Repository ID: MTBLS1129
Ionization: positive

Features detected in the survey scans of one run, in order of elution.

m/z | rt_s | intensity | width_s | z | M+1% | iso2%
714.999 | 146 | 5.2e3 | 2 | - | - | -
608.373 | 146 | 5.1e3 | 2 | - | - | -
378.632 | 146 | 5.0e3 | 2 | - | - | -
428.250 | 146 | 4.9e3 | 6 | - | - | -
713.369 | 146 | 2.2e4 | 2 | 2 | 59 | -
540.793 | 146 | 1.1e4 | 3 | 2 | 61 | -
533.665 | 146 | 1.1e4 | 2 | - | - | -
488.563 | 146 | 1.0e4 | 3 | 3 | 74 | -
666.825 | 146 | 1.0e4 | 2 | 2 | 112 | -
231.169 | 146 | 9.3e3 | 2 | - | - | -
366.678 | 146 | 7.2e3 | 2 | - | - | -
477.218 | 146 | 6.8e3 | 3 | 3 | 67 | -
360.864 | 146 | 6.3e3 | 2 | - | - | -
580.299 | 146 | 6.2e3 | 2 | - | - | -
732.346 | 146 | 5.9e3 | 2 | 2 | 76 | -
366.928 | 146 | 5.7e3 | 2 | - | - | -
373.224 | 147 | 2.0e4 | 2 | - | - | -
533.866 | 147 | 1.5e4 | 2 | - | - | -
463.757 | 147 | 1.5e4 | 2 | - | - | -
667.080 | 147 | 1.5e4 | 2 | - | - | -
283.175 | 147 | 1.4e4 | 2 | - | - | -
534.272 | 147 | 1.0e4 | 2 | - | - | -
534.065 | 147 | 1.0e4 | 3 | - | - | -
327.150 | 147 | 8.8e3 | 2 | - | - | -
405.236 | 147 | 7.7e3 | 3 | - | - | -
272.933 | 147 | 5.7e3 | 37 | - | - | -
667.578 | 147 | 5.6e3 | 3 | - | - | -
637.328 | 147 | 4.9e3 | 3 | - | - | -
372.711 | 147 | 1.2e4 | 2 | - | - | -
429.248 | 147 | 1.0e4 | 3 | 1 | 41 | -
155.154 | 147 | 9.6e3 | 2 | - | - | -
447.680 | 147 | 8.5e3 | 3 | - | - | -
466.774 | 147 | 8.5e3 | 2 | 2 | 60 | -
527.785 | 147 | 7.8e3 | 3 | 2 | 60 | -
615.341 | 147 | 7.2e3 | 2 | - | - | -
558.604 | 147 | 6.1e3 | 2 | 3 | 67 | -
412.169 | 147 | 2.4e4 | 2 | 2 | 40 | -
547.277 | 147 | 1.6e4 | 3 | 1 | 27 | -
517.300 | 147 | 1.5e4 | 2 | - | - | -
372.459 | 147 | 1.5e4 | 2 | 2 | 33 | -
496.277 | 147 | 1.5e4 | 2 | 3 | 98 | -
363.213 | 147 | 1.4e4 | 3 | 3 | 44 | -
361.675 | 147 | 8.5e3 | 2 | - | - | -
293.113 | 147 | 8.5e3 | 3 | - | - | -
375.224 | 147 | 7.6e3 | 4 | - | - | -
571.791 | 147 | 7.3e3 | 2 | 2 | 55 | -
823.328 | 147 | 4.9e3 | 2 | 1 | 55 | -
431.143 | 147 | 4.8e3 | 2 | 2 | 47 | -
362.884 | 148 | 2.5e4 | 2 | - | - | -
403.886 | 148 | 9.8e3 | 3 | 3 | 79 | -
622.309 | 148 | 8.8e3 | 3 | 2 | 64 | -
543.818 | 148 | 8.5e3 | 2 | 2 | 74 | -
605.324 | 148 | 7.6e3 | 2 | 2 | 61 | -
366.691 | 148 | 5.9e3 | 2 | - | - | -
478.277 | 148 | 5.0e3 | 4 | - | - | -
514.266 | 148 | 4.8e3 | 2 | - | - | -
610.329 | 148 | 9.1e3 | 2 | - | - | -
367.196 | 148 | 5.5e3 | 2 | - | - | -
450.741 | 148 | 5.3e3 | 2 | - | - | -
401.882 | 148 | 4.8e3 | 3 | - | - | -
398.239 | 148 | 1.8e4 | 3 | 2 | 48 | -
430.265 | 148 | 1.6e4 | 2 | - | - | -
244.661 | 148 | 8.5e3 | 3 | - | - | -
452.247 | 148 | 5.1e3 | 2 | - | - | -
328.703 | 148 | 5.1e3 | 3 | 2 | 52 | -
464.271 | 148 | 4.8e3 | 2 | - | - | -
470.721 | 149 | 1.2e4 | 2 | 1 | 15 | -
301.119 | 149 | 9.2e3 | 4 | - | - | -
466.738 | 149 | 8.5e3 | 2 | - | - | -
295.165 | 149 | 5.6e3 | 3 | - | - | -
530.272 | 149 | 5.5e3 | 3 | 2 | 55 | -
471.232 | 149 | 1.9e4 | 2 | 3 | 58 | -
358.701 | 149 | 1.5e4 | 2 | - | - | -
706.343 | 149 | 1.1e4 | 2 | 2 | 66 | -
430.885 | 149 | 9.8e3 | 2 | - | - | -
637.838 | 149 | 9.3e3 | 2 | 2 | 61 | -
353.676 | 149 | 8.4e3 | 2 | - | - | -
353.928 | 149 | 6.1e3 | 2 | - | - | -
702.378 | 149 | 5.7e3 | 1 | - | - | -
674.818 | 149 | 5.1e3 | 2 | 2 | 55 | -
698.362 | 149 | 5.0e3 | 2 | 2 | 63 | -
645.825 | 149 | 4.8e3 | 2 | 2 | 78 | -
500.314 | 149 | 2.2e4 | 2 | 1 | 16 | -
338.697 | 149 | 1.1e4 | 2 | 2 | 43 | -
415.259 | 149 | 1.1e4 | 2 | - | - | -
370.669 | 149 | 6.9e3 | 2 | - | - | -
364.244 | 149 | 7.2e3 | 2 | 2 | 44 | -
683.295 | 149 | 5.5e3 | 2 | 1 | 37 | -
174.021 | 150 | 1.6e4 | 3 | - | - | -
412.243 | 150 | 1.5e4 | 4 | 3 | 58 | -
522.289 | 150 | 1.2e4 | 3 | 2 | 50 | -
520.243 | 150 | 1.0e4 | 3 | 3 | 71 | -
460.267 | 150 | 5.4e3 | 3 | - | - | -
771.867 | 150 | 5.2e3 | 2 | 2 | 84 | -
393.727 | 150 | 5.1e3 | 4 | - | - | -
384.771 | 150 | 4.9e3 | 2 | - | - | -
265.153 | 150 | 1.2e4 | 3 | - | - | -
760.882 | 150 | 1.0e4 | 3 | 2 | 90 | -
302.178 | 150 | 8.2e3 | 3 | - | - | -
456.911 | 150 | 8.2e3 | 3 | 3 | 73 | -
